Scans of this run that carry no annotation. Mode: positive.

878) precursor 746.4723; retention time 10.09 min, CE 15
mz,intensity
746.4639,999
89.0595,148
717.4404,138
585.8491,85
738.4523,83
735.8497,80
607.3556,79
501.5500,71
730.2579,71
733.0535,69
731.4467,67
606.8739,66
541.3224,64
722.4982,59
736.0545,59
357.2225,58
714.7682,58
690.0899,58
313.1966,55
445.2729,54
645.3977,52
724.1158,49

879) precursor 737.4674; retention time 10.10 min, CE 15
mz,intensity
737.4783,999
737.4590,623
727.0543,514
729.1124,397
709.6357,380
665.0989,256
516.8098,255
726.9402,251
717.8752,248
726.6590,247
688.2022,242
715.8234,237
681.7560,227
417.2361,226
718.4155,221
709.4404,216
427.9144,213
543.5051,197
671.4208,195
667.8242,193

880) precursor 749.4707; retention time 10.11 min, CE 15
mz,intensity
749.4785,999
738.4667,304
738.2619,231
739.0513,168
709.4424,166
739.4391,160
747.6664,158
721.6112,153
739.4681,153
735.8713,153
739.2540,152
738.8657,150
741.2824,150
555.8487,147
738.9657,145
741.4553,136
738.9369,135
544.4939,129
717.8513,129
698.6706,128
741.8657,127
89.0589,126

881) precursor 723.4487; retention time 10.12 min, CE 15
mz,intensity
723.4506,999
709.0447,212
709.4573,140
709.8358,134
709.2384,130
133.0848,124
575.1042,113
637.4099,102
676.1636,92
714.4445,92
649.2159,90
686.2199,89
668.3634,86
689.2314,86
696.4406,81
660.2151,79
686.4172,79
496.2910,78
627.9726,78
632.8876,78
701.4291,77
720.7358,76

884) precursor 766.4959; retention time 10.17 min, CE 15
mz,intensity
184.0742,999
766.4848,820
753.6666,364
133.0871,321
89.0594,314
756.4672,298
693.4409,279
739.4466,256
159.1384,236
475.2851,236
714.7701,225
752.7369,224
753.2701,208
461.2679,206
749.7179,206
582.7018,204
695.0328,204
552.7820,200
718.0741,198
562.6888,195

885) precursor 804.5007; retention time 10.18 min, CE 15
mz,intensity
804.4987,999
623.4991,269
747.4866,211
184.0742,155
791.6999,136
621.4836,125
758.6276,101
802.8968,98
745.4736,90
624.4993,89
601.5143,78
763.9778,67
789.7371,64
680.4237,62
791.4868,57
783.0663,54
792.1644,52
768.0773,50
783.6419,50
747.4649,49
789.5095,48

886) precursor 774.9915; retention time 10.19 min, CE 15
mz,intensity
774.9990,999
774.9812,930
750.4636,192
763.6313,164
213.1104,144
767.4703,142
773.4572,135
458.6843,134
753.7935,134
754.7978,123
756.1796,119
546.3866,118
632.3831,109
737.9606,105
414.0720,104
591.3654,99
742.2721,99
773.4803,99
734.7084,98
760.7429,98

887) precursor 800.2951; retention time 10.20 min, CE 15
mz,intensity
800.3010,999
788.4912,320
788.6837,247
798.5011,235
89.0601,217
715.2440,170
787.4890,156
790.1426,144
772.8054,137
789.0877,136
790.4696,117
785.7562,110
793.0690,106
786.0730,103
785.8870,103
782.5001,100
762.4615,98

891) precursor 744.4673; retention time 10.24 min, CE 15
mz,intensity
744.4672,999
459.9451,301
688.4247,284
709.4300,264
597.3701,260
591.3759,214
653.4022,195
647.0679,191
716.1696,191
693.4446,190
89.0595,176
734.2759,175
401.2486,167
738.4495,162
738.9549,162
716.2361,160
669.3074,156
521.3081,152
732.6732,149
697.9421,147
407.7304,139
533.9935,139

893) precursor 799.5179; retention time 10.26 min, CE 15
mz,intensity
799.5067,999
739.4513,470
797.5306,179
741.4669,174
750.2704,151
798.0137,149
89.0614,144
450.0050,142
797.4772,140
614.8459,128
447.2558,123
549.8282,121
607.8871,119
716.9224,117
735.1642,117
797.8985,117
788.1026,116
461.2704,115
184.0745,111
613.3885,111
679.4160,110
797.3154,106

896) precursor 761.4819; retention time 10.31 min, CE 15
mz,intensity
184.0730,999
761.4718,328
185.0764,210
186.0787,130
759.5684,94
86.0957,65
125.0002,58
541.9820,37
675.1314,37
747.6579,35
735.4454,34
724.6028,31
186.0727,28
213.1077,26
496.3316,25
359.2019,24
540.4098,23
511.8174,23
577.3563,22
754.1132,22
377.2307,22
750.0547,22

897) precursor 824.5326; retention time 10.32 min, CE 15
mz,intensity
824.5436,999
527.9992,653
800.8224,642
816.2169,595
823.0057,595
791.2935,561
791.6931,538
811.5140,507
751.2273,469
822.4388,461
788.6882,449
701.4243,438
797.8829,434
373.2220,430
794.3067,419
808.1186,419
504.2981,415
621.3783,411
820.5177,411
811.8930,407
811.0051,399
812.5076,389

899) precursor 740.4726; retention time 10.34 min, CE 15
mz,intensity
738.9653,999
740.4641,908
738.4598,789
177.1125,749
724.2090,748
709.6737,743
731.7786,728
620.2061,675
722.4655,632
357.2269,631
660.7490,626
715.2208,616
727.4445,609
652.9018,587
678.8657,587
724.3391,587
728.4379,577
711.9357,542
644.4045,538
715.4343,538
513.3093,518
692.6456,513

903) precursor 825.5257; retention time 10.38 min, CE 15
mz,intensity
825.5244,999
816.8451,148
399.9061,129
814.7280,114
802.1574,105
659.6690,97
742.3745,95
399.4345,90
814.6693,89
534.0109,87
793.0499,85
732.9137,84
691.6665,84
479.0351,84
799.9897,80
694.8174,77
822.0919,76
807.7472,75
727.6964,74
606.7151,73
811.5165,71
772.9817,70

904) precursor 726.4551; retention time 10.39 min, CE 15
mz,intensity
726.4566,999
133.0868,208
723.4109,183
716.6005,167
724.8648,164
692.4292,157
648.3588,148
557.6750,138
709.1021,136
642.0560,135
696.1313,133
89.0583,133
222.7900,132
715.2596,131
177.1162,125
702.0220,118
712.6337,118
545.4022,114
699.5008,114
697.6893,112
717.2678,112
709.6065,111

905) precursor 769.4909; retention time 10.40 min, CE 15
mz,intensity
184.0734,999
769.4799,759
597.4802,342
769.5010,331
758.1337,271
721.4723,247
520.1758,239
758.5636,205
753.4791,205
753.0772,177
756.6773,173
89.0602,163
617.5367,162
405.4523,160
757.9698,155
615.3965,152
741.7821,151
584.3577,141
637.3902,141
681.2019,138
758.5798,136
758.8704,129

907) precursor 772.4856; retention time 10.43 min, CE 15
mz,intensity
764.1984,999
740.2907,995
770.9752,847
714.2759,803
762.1806,687
772.4870,639
758.2187,607
705.6091,595
760.4830,571
761.6636,565
755.9648,551
478.7840,535
645.7288,511
710.0649,511
764.4716,500
409.7541,496
560.0716,488
770.6945,483
747.8768,471
612.8917,459
651.3964,455
715.4504,452

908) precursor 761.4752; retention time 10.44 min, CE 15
mz,intensity
184.0732,999
761.4670,484
185.0773,254
186.0782,122
86.0973,85
125.0001,68
753.2909,61
751.1322,61
185.0695,56
734.1384,52
447.0162,50
529.3168,50
759.5588,49
681.4006,47
733.4634,47
742.0961,45
749.1279,45
635.3947,44
749.6389,44
713.4389,43
748.6431,42
753.4651,42

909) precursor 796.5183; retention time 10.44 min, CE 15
mz,intensity
796.5138,999
737.4559,312
737.4377,196
738.4452,113
782.4925,92
739.4576,69
748.8946,62
739.4377,57
785.2925,55
792.5027,53
592.1169,52
411.6564,51
613.4505,50
576.4985,45
764.8710,44
765.1486,44
184.0735,43
435.7559,42
781.8179,41
779.5693,37
164.1135,36
502.2932,35

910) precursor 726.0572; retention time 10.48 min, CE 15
mz,intensity
103.0750,999
712.6924,912
655.7499,870
712.8420,726
622.1234,711
719.0645,685
569.3493,654
709.6914,649
714.8465,644
722.1031,644
199.0923,642
707.8748,628
714.2592,623
89.0628,611
359.1980,603
715.2440,603
672.9339,598
541.3001,566
714.5243,566
667.4126,563
608.3665,559
540.8438,556

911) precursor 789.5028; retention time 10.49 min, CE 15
mz,intensity
789.4913,999
789.5097,361
787.8931,308
777.0782,267
184.0730,250
89.0594,185
745.4692,172
787.8363,166
750.1262,165
622.3828,164
767.4689,161
776.9097,141
745.0535,133
756.2797,130
777.3016,127
777.9719,124
773.9030,122
756.2388,117
780.5369,117

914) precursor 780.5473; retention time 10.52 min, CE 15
mz,intensity
780.5457,999
597.4827,542
721.4728,382
722.4781,167
575.5015,129
576.5050,119
146.9816,99
598.4781,95
598.4894,95
575.4907,49
184.0724,46
599.4865,30
750.4644,28
465.2364,28
767.6768,27
86.0957,24
723.4811,22
768.7863,22
764.2145,21
753.0754,18
504.3079,17
770.8888,17

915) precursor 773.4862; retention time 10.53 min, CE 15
mz,intensity
773.4899,999
744.8269,121
89.0596,93
753.1233,86
762.6569,85
737.9578,83
764.0764,83
762.2618,82
768.8348,80
756.4796,79
752.7200,78
724.4087,77
408.7609,76
760.4645,76
771.7316,76
752.6674,71
570.3638,69
760.8080,68
617.5798,66
451.2733,62
753.3249,62
415.2646,62

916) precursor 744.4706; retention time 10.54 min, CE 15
mz,intensity
744.4725,999
730.4506,184
735.4507,140
704.7630,133
705.6980,117
725.5825,113
387.4168,106
732.2662,103
539.7110,101
619.5312,99
713.0398,99
734.2917,99
625.3831,98
735.9590,98
593.3516,97
558.6656,94
721.6058,92
733.7855,88
490.3051,81
507.3156,81
639.3856,79
706.1995,79

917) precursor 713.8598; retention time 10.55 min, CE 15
mz,intensity
700.6350,999
701.2330,847
697.6948,710
704.9377,679
553.3207,645
713.8596,629
493.6973,624
711.7329,578
686.4088,563
701.7607,558
574.0975,533
365.2218,527
522.5200,502
709.9407,502
696.9346,492
707.1599,492
443.6635,481
696.9103,481
507.9077,472
667.4036,472
507.5671,466
536.3218,466

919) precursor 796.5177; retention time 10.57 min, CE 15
mz,intensity
796.5187,999
737.4416,327
738.4614,264
786.5048,147
737.4592,128
754.0386,87
780.9094,86
761.1472,78
764.6837,70
785.2777,68
751.1121,66
785.6761,66
793.4819,66
736.4494,65
784.7088,63
780.5557,62
739.4528,62
772.1972,61
776.4731,61
735.0436,60
89.0604,60
749.6087,59

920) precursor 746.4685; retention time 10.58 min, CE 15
mz,intensity
735.2675,999
746.4681,958
726.6077,747
744.4645,715
735.2493,685
420.7538,626
716.1818,549
677.7143,545
735.9509,545
735.0648,541
737.1035,533
712.7714,522
482.5472,521
581.5970,509
503.8077,444
714.9374,432
716.8171,432
741.4550,420
734.2894,412
373.2186,410
702.2400,404
740.4581,399

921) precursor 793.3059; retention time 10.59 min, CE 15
mz,intensity
737.4481,999
791.3553,301
461.2917,284
768.0895,283
791.2893,247
586.8514,241
773.1436,232
599.8768,220
590.7764,212
518.6564,210
793.3050,193
787.5815,187
89.0606,183
184.0746,176
780.5390,175
779.4646,174
597.4871,170
626.7120,161

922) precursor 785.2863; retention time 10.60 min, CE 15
mz,intensity
785.2877,999
184.0732,749
773.2767,202
773.6927,165
771.2567,141
773.4891,128
764.4838,96
86.0971,93
519.3237,91
595.2180,79
745.7344,77
753.9512,74
646.4205,73
758.1326,71
756.0767,71
760.6362,66
778.4944,65

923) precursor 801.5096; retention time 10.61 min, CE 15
mz,intensity
801.4993,999
791.1104,879
780.1660,696
788.6774,684
741.4612,654
773.2852,630
756.6721,604
89.0594,585
416.2583,546
479.2961,530
364.8375,511
751.7375,457
770.4742,457
801.5167,454
487.0508,430
724.5972,430
194.1245,427
769.3320,415
781.7542,396
782.9448,384
782.5090,361
783.4967,350

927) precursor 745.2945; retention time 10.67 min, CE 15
mz,intensity
89.0605,999
745.3013,834
735.4587,726
480.2994,721
694.4286,711
621.3752,692
526.1093,643
717.6517,633
652.8867,629
461.6732,624
733.4538,624
737.6150,624
569.3494,609
639.6437,609
504.9060,590
657.0857,585
702.4503,585
732.1462,556
524.9074,546
537.3274,546
593.1423,541
619.3854,541

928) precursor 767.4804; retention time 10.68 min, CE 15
mz,intensity
767.4841,999
665.4099,114
184.0743,108
89.0599,104
735.2670,98
735.8610,82
740.0770,77
615.7739,75
184.0693,73
755.9515,72
747.4965,71
712.2545,67
637.4031,66
752.0322,65
567.3464,63
687.3369,63
646.3972,62
758.6151,61
758.4559,60
735.4621,59
648.1260,58
402.2568,57

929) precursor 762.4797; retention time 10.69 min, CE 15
mz,intensity
184.0743,999
640.0601,666
753.4626,662
731.4675,652
750.3841,616
735.2670,585
745.5873,535
723.5755,518
750.0779,500
601.3655,495
752.9578,495
213.1110,491
186.0777,486
751.2750,472
735.9599,463
723.8486,459
89.0600,451
738.5638,450
750.4691,441
744.4686,437
494.9725,436
578.3614,422

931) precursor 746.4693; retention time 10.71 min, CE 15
mz,intensity
735.4626,999
734.2958,857
734.7955,783
735.2885,736
738.6284,731
736.1357,643
690.9195,587
738.2806,587
746.4732,576
733.0778,568
733.4433,550
693.1276,545
708.3656,545
681.4294,536
573.1450,527
705.1156,527
744.6395,517
735.6695,509
177.1093,508
719.5904,508
724.1134,503
709.0422,499

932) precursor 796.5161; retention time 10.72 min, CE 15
mz,intensity
796.5212,999
737.4432,318
737.4565,200
785.2935,195
738.4477,158
739.4583,128
772.8078,117
712.2070,113
784.6986,106
184.0734,105
773.0825,102
780.0695,96
782.1403,94
785.0004,93
764.4779,90
784.9185,87
785.1524,87
353.2040,79
748.0757,77
702.0663,76
372.8925,75
749.7117,74

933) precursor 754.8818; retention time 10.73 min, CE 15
mz,intensity
184.0729,999
602.3849,154
753.2550,105
86.0967,95
743.6300,89
741.4731,86
726.4497,76
695.1709,69
746.1423,67
536.9033,65
600.1130,64
723.6367,64
431.2564,62
472.9533,62
616.0816,62
734.9530,62
739.6826,62
133.0844,59
685.8174,59
717.8530,59
720.8850,57
563.5899,57

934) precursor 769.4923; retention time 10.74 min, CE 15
mz,intensity
769.4817,999
758.4833,487
184.0754,441
681.9030,317
755.6733,315
691.7672,293
760.6442,288
769.5009,268
756.0735,265
758.6767,250
767.9869,245
766.8871,243
758.9681,231
721.1477,224
433.2767,217
756.1695,210
767.9662,205
653.1922,201
616.1205,198
758.8801,198
744.8646,192
755.4934,192

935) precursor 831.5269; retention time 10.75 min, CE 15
mz,intensity
831.5198,999
184.0734,682
805.3025,383
782.4860,364
817.4847,330
650.6437,277
797.2720,263
793.9760,241
800.2827,236
830.0073,225
808.5468,203
829.7678,201
817.3287,194
777.4787,172
749.0663,170
737.5900,165
767.4912,163
454.7853,161
824.5226,161
519.3130,156
601.0413,156
830.0264,155

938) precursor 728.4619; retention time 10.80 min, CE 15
mz,intensity
728.4604,999
726.7193,677
417.2623,457
715.4309,457
717.4521,416
719.2769,408
560.3446,387
499.1990,369
719.7725,327
689.7741,325
545.3124,319
699.4340,309
712.4499,304
718.9250,304
522.5197,301
636.7999,301
691.7789,299
706.1374,296
726.9539,296
615.1343,288
714.4400,288
542.0704,283

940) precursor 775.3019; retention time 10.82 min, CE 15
mz,intensity
773.4962,999
765.7951,984
762.9805,801
773.6719,760
765.6388,697
764.8852,693
758.6814,671
493.0676,666
738.4564,658
765.4689,635
738.6606,603
769.6892,603
747.4700,598
743.7991,594
760.2426,593
89.0601,588
144.0791,577
708.2060,572
651.7299,567
761.8829,562
762.6295,546
743.9506,541

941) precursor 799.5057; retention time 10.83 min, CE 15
mz,intensity
799.4995,999
768.0675,240
788.0920,236
785.5031,201
779.2502,200
89.0593,186
796.7188,168
765.0863,152
767.8168,146
706.6872,140
706.0328,137
776.4161,137
784.9110,135
786.6747,129
741.8538,128
784.8769,126
618.5706,125
788.8708,125
785.2650,121
790.7294,117
776.9952,116
785.4795,115

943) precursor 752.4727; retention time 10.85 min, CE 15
mz,intensity
724.4470,999
732.8890,680
738.4492,643
741.2565,614
729.8959,605
738.7071,564
697.4486,556
615.5584,543
742.2805,539
727.0565,518
726.9410,481
694.1204,469
738.2625,467
738.4792,456
627.7197,452
631.0622,452
510.3166,443
749.8787,439
489.0447,431
732.6677,427
740.6815,419
459.2900,410

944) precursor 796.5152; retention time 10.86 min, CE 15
mz,intensity
796.5182,999
737.4420,144
738.4583,111
783.4718,100
526.8310,75
739.4460,73
793.9833,68
679.4296,66
788.4841,66
703.2461,61
779.4877,60
782.2800,60
642.9071,59
740.5507,59
795.0129,58
177.1122,56
690.6758,55
425.5088,54
794.8117,54
782.0890,52
526.3297,50
785.2989,49

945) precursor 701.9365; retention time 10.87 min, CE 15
mz,intensity
184.0721,999
701.9358,564
682.2298,401
701.9468,368
675.0776,322
676.0670,292
124.9984,283
640.5410,274
672.9180,264
615.2441,259
682.5607,236
600.7126,196
603.6906,196
534.3221,193
687.0827,174
627.3840,172
629.0630,172
587.8641,170
675.4332,167
76.0704,165
698.4351,165
431.0170,163

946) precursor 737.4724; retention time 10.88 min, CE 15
mz,intensity
737.4678,999
737.4799,467
711.0688,412
681.0700,340
555.3298,326
721.8442,313
280.1921,308
729.2698,284
539.3452,276
555.5242,264
711.9541,254
661.7495,252
677.8582,252
560.7063,247
680.6723,234
647.1534,232
609.0070,229
723.6561,225
578.1935,222
694.2436,220
720.7925,220
101.0967,215

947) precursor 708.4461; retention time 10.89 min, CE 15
mz,intensity
89.0594,999
598.7164,970
679.4190,907
600.1926,878
563.0132,828
589.5962,822
417.2484,786
651.0714,779
423.7651,765
673.9166,765
676.6796,758
592.6835,708
518.3229,694
537.3398,666
692.0941,666
400.4352,652
582.0404,595
687.0678,595
568.1934,588
623.0294,588
685.4188,588
686.9921,588

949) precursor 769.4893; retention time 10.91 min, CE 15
mz,intensity
758.8770,999
758.4857,911
769.4881,904
760.3013,831
563.3361,778
767.9881,774
376.2337,752
767.6688,752
738.0933,734
767.6861,731
760.4692,721
698.7847,703
707.0842,685
761.3023,645
737.1335,632
603.3564,610
748.3207,570
765.4315,570
731.4735,557
738.0029,548
230.0319,544
505.2978,539

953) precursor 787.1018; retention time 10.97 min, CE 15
mz,intensity
184.0703,999
773.8785,721
528.3373,489
747.0253,439
738.2650,401
773.6845,367
549.0853,349
742.7032,349
496.3748,340
755.6331,326
607.6213,323
776.4827,323
763.1483,319
716.9344,311
145.1196,302
776.8776,300
773.9880,285
776.2989,284
185.0760,282
637.1313,273
225.1343,265
719.4780,265

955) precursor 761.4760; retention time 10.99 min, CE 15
mz,intensity
761.4782,999
184.0716,465
750.0606,375
753.4534,272
729.2503,262
749.8980,255
546.3562,250
750.0797,250
718.0291,249
759.7213,249
731.4498,241
742.1517,241
667.2681,239
712.2604,231
733.8967,231
705.2119,224
697.9552,216
744.7327,211
720.6199,208
747.6517,206
517.8759,201
746.4724,201

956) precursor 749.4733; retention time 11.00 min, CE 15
mz,intensity
749.4677,999
749.4834,573
741.1466,301
701.0473,241
741.3282,220
740.7940,183
740.7770,183
736.0533,182
89.0600,179
669.1691,171
735.4614,165
689.0369,151
600.8604,150
735.3383,147
738.0674,146
606.7288,145
500.6523,142
737.8490,142
732.4492,140
728.6490,133
665.4147,127

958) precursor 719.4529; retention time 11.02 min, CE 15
mz,intensity
719.4431,999
717.9467,284
706.7692,213
705.1969,201
548.0905,189
657.3323,187
696.1027,185
543.3315,183
715.7823,179
582.3593,173
536.9271,166
622.3691,163
505.4923,158
691.2390,151
703.2354,151
366.2654,144
674.8542,144
587.6379,143
478.8845,142
328.7072,134
687.2170,134
706.8329,132

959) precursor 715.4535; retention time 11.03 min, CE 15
mz,intensity
715.4498,999
703.2421,350
684.9098,321
701.9389,259
710.0609,257
449.2675,250
705.7643,244
486.8037,237
699.1030,225
712.9559,221
703.0502,204
689.4192,190
514.0287,177
470.4805,170
523.6489,166
625.6217,165
670.7441,163
632.3998,161
683.5065,161
700.4285,161
679.4182,159
579.3065,156

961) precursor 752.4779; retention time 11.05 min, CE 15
mz,intensity
752.4762,999
741.4626,340
717.3499,203
694.9581,177
701.5926,162
745.7689,162
714.2864,157
728.6172,156
734.8792,156
714.7814,151
743.0359,144
682.6268,144
593.6684,142
735.9484,142
704.1801,139
738.4713,138
744.6572,138
686.6180,134
713.1386,133
722.5458,133
675.7585,132
687.4405,124

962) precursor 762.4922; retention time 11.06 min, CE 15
mz,intensity
719.6005,999
749.8856,628
758.0186,520
714.4261,499
707.1462,432
750.4742,421
89.0610,350
750.8939,347
751.1278,335
747.6615,332
470.7830,325
732.4741,325
396.3566,319
739.1410,304
243.8190,298
758.2242,295
723.7884,292
750.4866,282
731.7549,280
658.3943,277
691.4445,274
441.2827,268

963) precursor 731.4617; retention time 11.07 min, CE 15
mz,intensity
731.4549,999
718.0427,264
709.7709,226
721.0439,224
719.1179,199
466.0323,191
709.1006,190
651.4046,171
719.2581,171
461.2705,148
700.2386,145
729.9196,145
556.0222,141
681.4075,141
720.6628,136
177.1168,135
453.2900,134
454.9832,134
719.0569,133
622.2071,129
666.9060,129
593.3836,127

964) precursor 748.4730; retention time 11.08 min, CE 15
mz,intensity
583.3555,999
723.7764,902
511.4437,737
738.0638,732
416.5088,686
681.6935,631
736.7910,631
748.4724,613
628.1241,610
669.7242,605
735.8660,585
740.8007,585
524.8436,565
735.9455,536
712.7669,535
723.8504,530
746.4058,530
707.7876,510
714.2475,510
732.4553,505
568.1616,500
690.5650,484

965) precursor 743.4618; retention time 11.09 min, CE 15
mz,intensity
733.4587,999
743.4579,925
741.4655,878
635.8095,853
741.6641,853
707.0198,805
721.9453,667
732.2647,606
732.0576,595
729.8500,582
731.4465,578
734.1294,558
457.2763,542
494.3002,521
89.0604,497
661.7287,497
706.6468,485
548.0073,481
732.3602,477
731.6663,469
597.3507,465
738.1502,465

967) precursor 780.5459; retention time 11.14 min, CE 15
mz,intensity
780.5474,999
597.4764,412
721.4771,295
770.2778,222
722.4801,173
575.5024,170
597.4913,155
721.4627,150
755.3081,147
778.9836,138
745.6697,134
770.4658,122
767.8657,118
754.5285,114
752.1851,111
761.9806,111
745.3396,110
766.2614,109
768.2737,108
591.8679,105
624.1487,101
710.7952,101

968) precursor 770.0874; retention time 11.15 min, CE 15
mz,intensity
770.0961,999
752.8656,545
704.0299,537
758.4667,492
768.4756,456
89.0591,397
687.8350,383
738.7793,366
742.8805,361
757.9675,361
513.3699,355
759.4643,338
752.6888,333
748.1447,322
625.3939,319
504.6565,308
677.1610,302
754.2155,299
387.2336,294
729.3766,280
736.8088,280
768.1320,280

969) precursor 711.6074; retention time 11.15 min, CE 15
mz,intensity
711.5990,999
711.6165,499
697.2333,389
658.4793,259
699.4438,236
701.7742,221
702.4427,209
478.7877,209
393.2298,204
677.0904,195
702.3691,186
702.7179,184
686.6982,178
562.5442,173
702.0921,169
668.1157,167
695.2899,162
697.0836,162
534.8530,152
698.0417,152
503.8177,151
692.0515,151

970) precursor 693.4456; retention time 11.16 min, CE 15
mz,intensity
693.4393,999
524.3181,352
682.4324,300
630.7388,288
680.5858,288
469.2912,280
661.5532,267
89.0593,265
672.5774,265
670.2396,252
685.7050,245
594.1775,228
685.3951,228
133.0878,228
460.2827,223
677.3948,221
617.3709,210
679.8550,204
690.4349,202
559.3667,198
623.3671,187
641.4190,182

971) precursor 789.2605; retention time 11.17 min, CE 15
mz,intensity
787.7005,999
789.2502,621
789.2635,498
768.7560,441
591.3701,368
787.5051,363
559.6743,300
682.6279,300
760.8020,293
787.5998,271
757.8209,267
614.6669,248
779.0940,238
133.0862,227
771.7213,215
518.8406,212
721.4180,210
553.3495,205
783.4755,205
758.3178,198
227.1228,196
775.3101,196

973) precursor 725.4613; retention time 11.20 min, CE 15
mz,intensity
725.4705,999
709.8415,512
709.2486,418
717.7913,404
707.5696,393
684.5981,390
554.3411,359
625.3828,337
680.1436,331
671.4155,295
718.5867,292
277.0180,290
714.8540,284
543.4857,269
579.8578,259
707.6773,256
568.9487,251
684.4293,248
363.8935,242
611.1498,242
548.1331,239
701.6317,237

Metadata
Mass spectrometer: Waters SYNAPT G2-S
